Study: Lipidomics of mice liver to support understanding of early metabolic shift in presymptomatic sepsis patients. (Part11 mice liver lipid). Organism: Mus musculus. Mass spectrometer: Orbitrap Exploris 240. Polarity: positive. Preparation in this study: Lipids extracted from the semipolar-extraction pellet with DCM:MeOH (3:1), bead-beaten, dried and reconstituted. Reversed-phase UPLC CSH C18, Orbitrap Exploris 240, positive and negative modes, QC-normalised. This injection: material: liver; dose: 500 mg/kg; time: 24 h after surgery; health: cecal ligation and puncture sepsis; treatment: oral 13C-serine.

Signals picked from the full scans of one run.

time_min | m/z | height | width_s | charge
13.35 | 798.258 | 4.4e5 | 5 | -
13.35 | 787.026 | 4.0e5 | 7 | -
13.35 | 757.782 | 3.9e5 | 5 | -
13.35 | 859.508 | 3.6e5 | 6 | -
13.35 | 974.326 | 3.4e5 | 6 | -
13.35 | 815.852 | 3.3e5 | 6 | -
13.35 | 803.037 | 3.2e5 | 5 | 3
13.35 | 816.157 | 3.2e5 | 5 | -
13.35 | 855.631 | 3.1e5 | 8 | -
13.35 | 832.114 | 2.9e5 | 7 | -
13.35 | 881.261 | 2.7e5 | 5 | -
13.35 | 908.670 | 2.6e5 | 5 | -
13.35 | 1126.332 | 2.6e5 | 5 | -
13.36 | 565.567 | 9.0e5 | 8 | 1
13.36 | 824.611 | 5.1e5 | 9 | -
13.36 | 782.022 | 4.5e5 | 6 | -
13.36 | 835.617 | 4.3e5 | 11 | -
13.36 | 1227.656 | 3.8e5 | 4 | -
13.36 | 974.126 | 3.7e5 | 5 | -
13.36 | 1227.407 | 3.7e5 | 7 | -
13.36 | 770.789 | 3.5e5 | 4 | -
13.36 | 850.130 | 3.4e5 | 6 | -
13.36 | 817.480 | 3.1e5 | 7 | -
13.36 | 1213.148 | 3.0e5 | 6 | -
13.36 | 568.566 | 3.0e5 | 3 | -
13.36 | 793.252 | 2.9e5 | 5 | 3
13.36 | 587.549 | 2.6e5 | 5 | -
13.37 | 802.632 | 1.3e6 | 5 | 1
13.37 | 772.582 | 6.1e5 | 4 | 1
13.37 | 788.470 | 4.8e5 | 8 | -
13.37 | 1008.747 | 4.5e5 | 5 | -
13.37 | 777.131 | 4.3e5 | 3 | -
13.37 | 775.465 | 3.9e5 | 5 | -
13.37 | 765.572 | 3.9e5 | 10 | -
13.37 | 824.162 | 3.8e5 | 4 | -
13.37 | 866.635 | 3.7e5 | 5 | -
13.37 | 791.584 | 3.6e5 | 3 | 3
13.37 | 997.141 | 3.5e5 | 5 | -
13.37 | 829.055 | 3.0e5 | 5 | -
13.37 | 812.823 | 2.4e5 | 5 | -
13.37 | 794.924 | 2.3e5 | 5 | -
13.37 | 1140.093 | 2.0e5 | 5 | -
13.37 | 997.744 | 1.9e5 | 3 | -
13.38 | 1100.267 | 5.8e5 | 5 | 1
13.38 | 840.652 | 4.8e5 | 6 | 1
13.38 | 985.732 | 4.8e5 | 7 | -
13.38 | 997.341 | 4.0e5 | 5 | -
13.38 | 786.914 | 3.8e5 | 5 | -
13.38 | 1008.950 | 3.4e5 | 3 | -
13.38 | 784.579 | 3.3e5 | 5 | -
13.38 | 772.236 | 3.3e5 | 3 | -
13.38 | 1241.917 | 3.1e5 | 5 | 2
13.38 | 985.532 | 2.9e5 | 8 | -
13.38 | 1196.219 | 2.4e5 | 6 | 1
13.38 | 1138.252 | 2.3e5 | 4 | -
13.38 | 648.556 | 2.2e5 | 3 | -
13.38 | 1195.222 | 2.0e5 | 10 | -
13.38 | 904.474 | 1.9e5 | 5 | -
13.39 | 1044.203 | 7.6e5 | 5 | 1
13.39 | 1134.254 | 5.5e5 | 5 | 1
13.39 | 748.622 | 3.7e5 | 5 | 1
13.39 | 1020.357 | 3.6e5 | 7 | -
13.39 | 1191.317 | 3.4e5 | 5 | 1
13.39 | 1020.558 | 3.2e5 | 5 | -
13.39 | 997.542 | 3.0e5 | 5 | -
13.39 | 778.689 | 3.0e5 | 3 | -
13.39 | 614.551 | 2.9e5 | 4 | -
13.39 | 833.615 | 2.8e5 | 5 | 3
13.39 | 1190.316 | 2.7e5 | 5 | -
13.39 | 985.934 | 2.7e5 | 7 | -
13.39 | 1008.547 | 2.5e5 | 4 | -
13.39 | 1242.670 | 2.4e5 | 5 | -
13.39 | 843.961 | 2.3e5 | 6 | -
13.39 | 853.469 | 2.1e5 | 6 | -
13.39 | 440.358 | 1.7e5 | 12 | -
13.41 | 804.592 | 1.1e6 | 5 | 1
13.41 | 780.591 | 7.0e5 | 4 | 1
13.41 | 662.572 | 6.4e5 | 8 | -
13.41 | 667.528 | 6.2e5 | 8 | 1
13.41 | 1020.759 | 3.7e5 | 5 | -
13.41 | 683.501 | 3.6e5 | 8 | -
13.41 | 1031.965 | 3.3e5 | 5 | -
13.41 | 1032.367 | 2.7e5 | 5 | -
13.41 | 1256.179 | 2.6e5 | 4 | 2
13.41 | 1256.930 | 2.5e5 | 5 | -
13.41 | 1072.234 | 2.3e5 | 4 | 1
13.41 | 799.664 | 2.1e5 | 4 | -
13.41 | 214.918 | 1.6e5 | 12 | -
13.42 | 1043.775 | 4.4e5 | 6 | -
13.42 | 1032.167 | 3.8e5 | 4 | -
13.42 | 1032.568 | 2.9e5 | 4 | -
13.42 | 744.207 | 2.8e5 | 3 | -
13.42 | 1285.449 | 2.7e5 | 3 | 2
13.42 | 853.303 | 2.5e5 | 3 | 3
13.42 | 1300.211 | 2.5e5 | 5 | -
13.42 | 745.207 | 2.4e5 | 3 | -
13.42 | 1043.373 | 2.3e5 | 5 | -
13.42 | 553.407 | 1.8e5 | 17 | -
13.42 | 1270.688 | 1.6e5 | 5 | -
13.42 | 750.993 | 1.4e5 | 5 | -
13.43 | 1043.573 | 4.1e5 | 3 | -
13.43 | 862.975 | 2.8e5 | 3 | -
13.43 | 1055.584 | 2.6e5 | 7 | -
13.43 | 742.558 | 2.5e5 | 5 | -
13.43 | 1020.156 | 2.5e5 | 5 | -
13.43 | 758.999 | 2.4e5 | 5 | -
13.43 | 649.517 | 2.1e5 | 3 | -
13.43 | 863.312 | 2.1e5 | 5 | -
13.43 | 1299.960 | 2.1e5 | 7 | 2
13.43 | 1054.982 | 2.0e5 | 3 | -
13.43 | 665.496 | 2.0e5 | 6 | -
13.43 | 666.579 | 1.7e5 | 4 | -
13.43 | 742.415 | 1.7e5 | 5 | -
13.44 | 866.664 | 4.6e5 | 5 | 1
13.44 | 1066.992 | 3.7e5 | 5 | -
13.44 | 368.425 | 3.5e5 | 27 | -
13.44 | 1066.791 | 3.0e5 | 5 | -
13.44 | 1055.383 | 3.0e5 | 4 | -
13.44 | 882.324 | 2.5e5 | 3 | 3
13.44 | 891.996 | 2.4e5 | 5 | -
13.44 | 1031.764 | 2.3e5 | 5 | -
13.44 | 1314.720 | 2.2e5 | 5 | -
13.44 | 1020.958 | 2.1e5 | 5 | -
13.44 | 872.817 | 2.1e5 | 5 | -
13.44 | 882.826 | 1.9e5 | 3 | -
13.44 | 452.395 | 1.8e5 | 12 | -
13.44 | 742.272 | 1.7e5 | 5 | -
13.44 | 1328.980 | 1.6e5 | 5 | 2
13.44 | 1285.198 | 1.4e5 | 5 | -
13.44 | 1055.785 | 1.4e5 | 5 | -
13.45 | 774.636 | 4.0e5 | 7 | 1
13.45 | 1055.182 | 3.1e5 | 5 | -
13.45 | 1067.194 | 3.0e5 | 6 | -
13.45 | 891.833 | 2.8e5 | 3 | 2
13.45 | 1078.399 | 2.5e5 | 4 | -
13.45 | 1078.600 | 2.2e5 | 5 | -
13.45 | 872.986 | 2.1e5 | 5 | -
13.45 | 892.166 | 2.1e5 | 5 | -
13.45 | 278.893 | 2.0e5 | 14 | -
13.45 | 814.776 | 1.9e5 | 3 | -
13.45 | 1066.590 | 1.7e5 | 4 | -
13.45 | 775.436 | 1.6e5 | 3 | -
13.45 | 1343.492 | 1.6e5 | 3 | 2
13.45 | 1314.469 | 1.6e5 | 5 | 2
13.45 | 1315.223 | 1.4e5 | 5 | -
13.46 | 882.491 | 3.2e5 | 5 | -
13.46 | 1090.008 | 3.1e5 | 3 | -
13.46 | 783.873 | 2.9e5 | 3 | -
13.46 | 1090.409 | 2.9e5 | 3 | -
13.46 | 901.668 | 2.3e5 | 5 | 3
13.46 | 767.147 | 1.8e5 | 6 | -
13.46 | 862.809 | 1.7e5 | 6 | -
13.46 | 1090.808 | 1.6e5 | 6 | -
13.46 | 767.431 | 1.6e5 | 4 | -
13.46 | 1358.001 | 1.3e5 | 6 | 2
13.46 | 828.648 | 1.3e5 | 8 | -
13.46 | 1372.512 | 1.2e5 | 4 | -
13.47 | 1078.801 | 3.0e5 | 5 | -
13.47 | 930.691 | 2.3e5 | 6 | -
13.47 | 911.344 | 2.1e5 | 4 | 3
13.47 | 921.016 | 2.1e5 | 7 | 3
13.47 | 792.306 | 2.0e5 | 4 | -
13.47 | 1343.742 | 2.0e5 | 6 | -
13.47 | 911.179 | 1.8e5 | 4 | 3
13.47 | 1090.609 | 1.7e5 | 6 | -
13.47 | 1078.200 | 1.7e5 | 3 | -
13.47 | 920.853 | 1.6e5 | 3 | 3
13.47 | 1067.393 | 1.6e5 | 5 | -
13.47 | 464.374 | 1.4e5 | 9 | -
13.47 | 369.429 | 1.2e5 | 4 | -
13.47 | 1329.734 | 1.2e5 | 3 | -
13.48 | 786.307 | 4.9e5 | 4 | 1
13.48 | 1027.284 | 4.1e5 | 3 | 1
13.48 | 1090.208 | 3.3e5 | 5 | -
13.48 | 1125.033 | 3.2e5 | 5 | -
13.48 | 792.022 | 3.1e5 | 3 | -
13.48 | 1005.167 | 2.8e5 | 5 | 1
13.48 | 1101.615 | 2.8e5 | 3 | -
13.48 | 580.567 | 2.7e5 | 4 | 1
13.48 | 602.549 | 2.5e5 | 4 | 1
13.48 | 1113.226 | 2.2e5 | 5 | -
13.48 | 800.312 | 2.2e5 | 4 | -
13.48 | 1102.017 | 2.0e5 | 5 | -
13.48 | 940.365 | 1.9e5 | 5 | 3
13.48 | 1113.023 | 1.7e5 | 3 | -
13.48 | 606.583 | 1.5e5 | 3 | -
13.48 | 968.208 | 1.5e5 | 3 | -
13.48 | 901.504 | 1.5e5 | 5 | 3
13.48 | 628.565 | 1.4e5 | 3 | -
13.48 | 1089.807 | 1.3e5 | 4 | -
13.48 | 792.452 | 1.2e5 | 4 | -
13.49 | 1040.299 | 1.1e6 | 4 | 1
13.49 | 1013.268 | 6.5e5 | 4 | 1
13.49 | 1012.267 | 6.2e5 | 5 | -
13.49 | 1026.283 | 3.7e5 | 5 | -
13.49 | 1136.843 | 3.3e5 | 3 | -
13.49 | 950.206 | 3.2e5 | 5 | -
13.49 | 990.187 | 3.2e5 | 6 | 1
13.49 | 989.184 | 3.0e5 | 4 | -
13.49 | 1101.818 | 2.9e5 | 6 | -
13.49 | 1113.625 | 2.8e5 | 5 | -
13.49 | 1125.433 | 2.2e5 | 4 | -
13.49 | 969.214 | 2.2e5 | 3 | -
13.49 | 1124.834 | 2.1e5 | 5 | -
13.49 | 940.870 | 2.1e5 | 5 | -
13.49 | 1125.234 | 2.0e5 | 4 | -
13.49 | 931.028 | 1.7e5 | 4 | -
13.49 | 783.730 | 1.7e5 | 5 | -
13.49 | 1164.280 | 1.4e5 | 3 | -
13.49 | 704.516 | 1.3e5 | 7 | -
13.49 | 226.951 | 1.3e5 | 10 | -
13.49 | 850.669 | 1.2e5 | 6 | -
13.49 | 1387.523 | 1.2e5 | 3 | -
13.50 | 1113.426 | 3.1e5 | 4 | -
13.50 | 1136.440 | 3.0e5 | 5 | -
13.50 | 959.881 | 2.6e5 | 5 | -
13.50 | 950.040 | 2.3e5 | 2 | -
13.50 | 1113.826 | 2.1e5 | 4 | -
13.50 | 965.783 | 1.9e5 | 9 | -
13.50 | 784.016 | 1.9e5 | 7 | -
13.50 | 1102.217 | 1.7e5 | 4 | -
13.50 | 969.889 | 1.7e5 | 3 | -
13.50 | 940.199 | 1.6e5 | 3 | 2
13.50 | 1124.632 | 1.5e5 | 4 | -
13.50 | 1401.782 | 1.4e5 | 3 | -
13.50 | 553.459 | 1.3e5 | 6 | -
13.52 | 824.653 | 4.9e5 | 5 | 1
13.52 | 590.551 | 3.8e5 | 7 | 1
13.52 | 475.414 | 3.0e5 | 6 | -
13.52 | 1159.859 | 2.9e5 | 5 | -
13.52 | 806.608 | 2.6e5 | 5 | -
13.52 | 808.749 | 2.1e5 | 6 | -
13.52 | 930.859 | 2.0e5 | 5 | -
13.52 | 645.486 | 1.8e5 | 4 | -
13.52 | 1148.449 | 1.8e5 | 3 | -
13.52 | 1148.650 | 1.7e5 | 4 | -
13.52 | 842.059 | 1.4e5 | 3 | -
13.52 | 862.287 | 1.3e5 | 3 | -
13.52 | 950.375 | 1.3e5 | 3 | -
13.52 | 730.576 | 1.3e5 | 5 | -
13.53 | 569.433 | 7.9e5 | 8 | 1
13.53 | 576.535 | 5.7e5 | 6 | 1
13.53 | 629.511 | 4.2e5 | 5 | 1
13.53 | 624.557 | 3.9e5 | 4 | 1
13.53 | 952.301 | 3.6e5 | 4 | 1
13.53 | 959.714 | 2.8e5 | 3 | -
13.53 | 969.732 | 2.7e5 | 5 | -
13.53 | 1148.047 | 2.5e5 | 5 | -
13.53 | 989.070 | 2.0e5 | 4 | -
13.53 | 980.333 | 1.9e5 | 3 | 1
13.53 | 960.047 | 1.7e5 | 3 | -
13.53 | 809.036 | 1.5e5 | 5 | -
13.53 | 626.235 | 1.3e5 | 8 | -
13.53 | 817.327 | 1.3e5 | 3 | -
13.54 | 742.634 | 4.3e5 | 3 | 1
13.54 | 600.537 | 2.4e5 | 3 | -
13.54 | 816.896 | 2.3e5 | 5 | -
13.54 | 817.187 | 2.2e5 | 3 | -
13.54 | 969.555 | 2.1e5 | 3 | -
13.54 | 1159.658 | 1.7e5 | 3 | -
13.54 | 1171.667 | 1.6e5 | 3 | -
13.54 | 682.486 | 1.6e5 | 10 | -
13.54 | 668.531 | 1.5e5 | 3 | -
13.54 | 350.254 | 1.2e5 | 8 | -
13.55 | 728.619 | 9.4e5 | 4 | 1
13.55 | 614.551 | 7.5e5 | 4 | 1
13.55 | 563.443 | 6.2e5 | 4 | 1
13.55 | 523.451 | 5.3e5 | 4 | 1
13.55 | 541.462 | 3.1e5 | 3 | -
13.55 | 586.520 | 3.0e5 | 4 | 1
13.55 | 712.585 | 2.8e5 | 3 | 1
13.55 | 662.572 | 2.7e5 | 4 | 1
13.55 | 753.563 | 2.3e5 | 4 | -
13.55 | 1160.060 | 1.8e5 | 5 | -
13.55 | 245.100 | 1.6e5 | 9 | -
13.55 | 683.501 | 1.5e5 | 3 | -
13.55 | 354.285 | 1.2e5 | 8 | -
13.56 | 989.240 | 2.8e5 | 6 | -
13.56 | 811.102 | 1.6e5 | 3 | -
13.56 | 418.880 | 1.3e5 | 10 | -
13.56 | 724.040 | 1.2e5 | 6 | -
13.57 | 1022.379 | 9.5e5 | 3 | 1
13.57 | 995.347 | 6.0e5 | 3 | 1
13.57 | 994.347 | 5.5e5 | 5 | -
13.57 | 1008.350 | 4.2e5 | 3 | -
13.57 | 668.619 | 1.5e5 | 10 | -
13.57 | 650.572 | 1.3e5 | 3 | -
13.57 | 1034.823 | 1.2e5 | 5 | -
13.58 | 982.258 | 1.0e6 | 3 | 1
13.59 | 338.342 | 5.2e5 | 14 | -
13.59 | 780.591 | 5.0e5 | 4 | 1
13.59 | 1137.253 | 4.7e5 | 8 | -
13.59 | 964.779 | 3.5e5 | 28 | -
13.59 | 844.645 | 2.7e5 | 3 | -
13.59 | 484.384 | 2.7e5 | 7 | -
13.59 | 883.649 | 2.7e5 | 5 | -
13.59 | 274.274 | 2.4e5 | 23 | -
13.59 | 658.511 | 2.2e5 | 10 | -
13.59 | 514.395 | 2.1e5 | 17 | -
13.59 | 732.544 | 1.9e5 | 5 | -
13.59 | 396.332 | 1.7e5 | 16 | -
13.60 | 709.514 | 1.3e6 | 35 | 1
13.60 | 203.086 | 1.1e6 | 4 | -
13.60 | 903.654 | 1.0e6 | 5 | 1
13.60 | 1135.255 | 6.7e5 | 10 | -
13.60 | 826.669 | 6.2e5 | 3 | -
13.60 | 893.623 | 4.7e5 | 5 | 1
13.60 | 965.625 | 4.3e5 | 5 | 1
13.60 | 426.320 | 4.0e5 | 3 | -
13.60 | 610.625 | 3.7e5 | 16 | -
13.60 | 971.641 | 3.7e5 | 4 | -
13.60 | 836.168 | 3.5e5 | 3 | -
13.60 | 610.184 | 3.5e5 | 22 | 1
13.60 | 951.636 | 3.4e5 | 4 | -
13.60 | 227.448 | 3.2e5 | 5 | -
13.60 | 584.473 | 2.9e5 | 5 | -
13.60 | 299.062 | 2.9e5 | 3 | -
13.60 | 753.061 | 2.6e5 | 8 | -
13.60 | 836.620 | 2.2e5 | 7 | -
13.60 | 933.634 | 2.1e5 | 6 | -
13.60 | 537.535 | 2.1e5 | 45 | -
13.61 | 1187.352 | 1.2e6 | 5 | -
13.61 | 800.653 | 1.0e6 | 5 | 1
13.61 | 1169.257 | 8.3e5 | 4 | 1
13.61 | 1167.255 | 7.4e5 | 3 | 1
13.61 | 1173.337 | 6.1e5 | 4 | -
13.61 | 897.636 | 5.9e5 | 5 | 1
13.61 | 684.203 | 3.7e5 | 58 | 1
13.61 | 359.028 | 3.5e5 | 3 | -
13.61 | 811.603 | 3.4e5 | 6 | -
13.61 | 782.571 | 3.1e5 | 5 | -
13.61 | 925.619 | 3.0e5 | 3 | -
13.61 | 941.702 | 2.8e5 | 7 | -
13.61 | 1252.283 | 2.4e5 | 5 | -
13.61 | 239.149 | 1.9e5 | 15 | -
13.62 | 790.631 | 1.2e6 | 4 | 1
13.62 | 825.622 | 6.1e5 | 4 | 1
13.62 | 701.409 | 5.4e5 | 9 | -
13.62 | 838.630 | 3.9e5 | 5 | -
13.62 | 839.630 | 3.7e5 | 7 | -
13.62 | 978.760 | 2.7e5 | 7 | -
13.62 | 614.409 | 1.9e5 | 17 | -
13.62 | 878.642 | 1.9e5 | 7 | -
13.64 | 924.270 | 9.8e5 | 5 | -
13.64 | 927.268 | 4.1e5 | 4 | -
13.64 | 936.749 | 2.1e5 | 26 | -
13.65 | 814.284 | 7.4e5 | 3 | -
13.65 | 693.566 | 6.7e5 | 3 | 1
13.65 | 815.285 | 6.2e5 | 3 | 1
13.65 | 835.617 | 2.5e5 | 7 | -
13.66 | 1136.253 | 6.1e5 | 9 | -
13.66 | 628.588 | 6.0e5 | 4 | 1
13.66 | 1134.254 | 4.6e5 | 10 | -
13.66 | 1192.308 | 4.3e5 | 3 | -
13.66 | 653.467 | 2.5e5 | 3 | -
13.66 | 660.488 | 1.8e5 | 4 | -
13.66 | 1194.313 | 1.8e5 | 3 | -
13.66 | 710.395 | 1.7e5 | 9 | -
13.66 | 394.353 | 1.6e5 | 16 | -
13.66 | 475.415 | 1.5e5 | 9 | -
13.66 | 1163.282 | 1.2e5 | 3 | -
13.67 | 1190.325 | 3.0e5 | 3 | -
13.67 | 684.240 | 2.6e5 | 3 | 1
13.67 | 651.531 | 1.8e5 | 3 | -
13.67 | 937.752 | 1.4e5 | 16 | -
13.67 | 1133.275 | 1.3e5 | 3 | -
13.67 | 806.570 | 1.2e5 | 3 | -
13.68 | 1186.018 | 6.9e5 | 3 | 1
13.68 | 842.663 | 4.4e5 | 7 | 1
13.68 | 830.642 | 3.1e5 | 3 | -
13.68 | 985.720 | 1.2e5 | 15 | -
13.69 | 742.282 | 2.8e5 | 4 | -
13.69 | 1387.193 | 2.4e5 | 5 | 1
13.69 | 782.608 | 1.8e5 | 3 | -
13.69 | 744.281 | 1.5e5 | 3 | -
13.69 | 742.624 | 1.3e5 | 9 | -
13.70 | 668.616 | 5.6e5 | 5 | 1
13.70 | 313.274 | 4.2e5 | 7 | 1
13.70 | 1386.193 | 1.5e5 | 6 | -
13.70 | 1442.255 | 1.3e5 | 4 | 1
13.70 | 789.575 | 1.3e5 | 9 | -
13.71 | 1212.034 | 1.3e6 | 3 | 1
13.71 | 577.518 | 5.8e5 | 4 | 1
13.71 | 595.530 | 5.8e5 | 4 | 1
13.71 | 339.289 | 3.3e5 | 7 | -
13.71 | 679.480 | 2.4e5 | 4 | -
13.71 | 613.462 | 2.1e5 | 3 | -
13.71 | 992.812 | 1.8e5 | 16 | -
13.71 | 675.471 | 1.6e5 | 3 | -
13.71 | 236.168 | 1.6e5 | 9 | -
13.71 | 788.478 | 1.5e5 | 14 | -
13.71 | 665.497 | 1.5e5 | 8 | -
13.71 | 1072.303 | 1.4e5 | 17 | 1
13.71 | 756.591 | 1.2e5 | 3 | -
13.71 | 747.468 | 1.2e5 | 3 | -
13.72 | 1262.049 | 1.1e6 | 3 | 1
13.72 | 718.634 | 7.8e5 | 3 | 1
13.72 | 341.305 | 3.8e5 | 4 | -
13.72 | 674.609 | 3.7e5 | 5 | 1
13.72 | 765.578 | 3.2e5 | 37 | 1
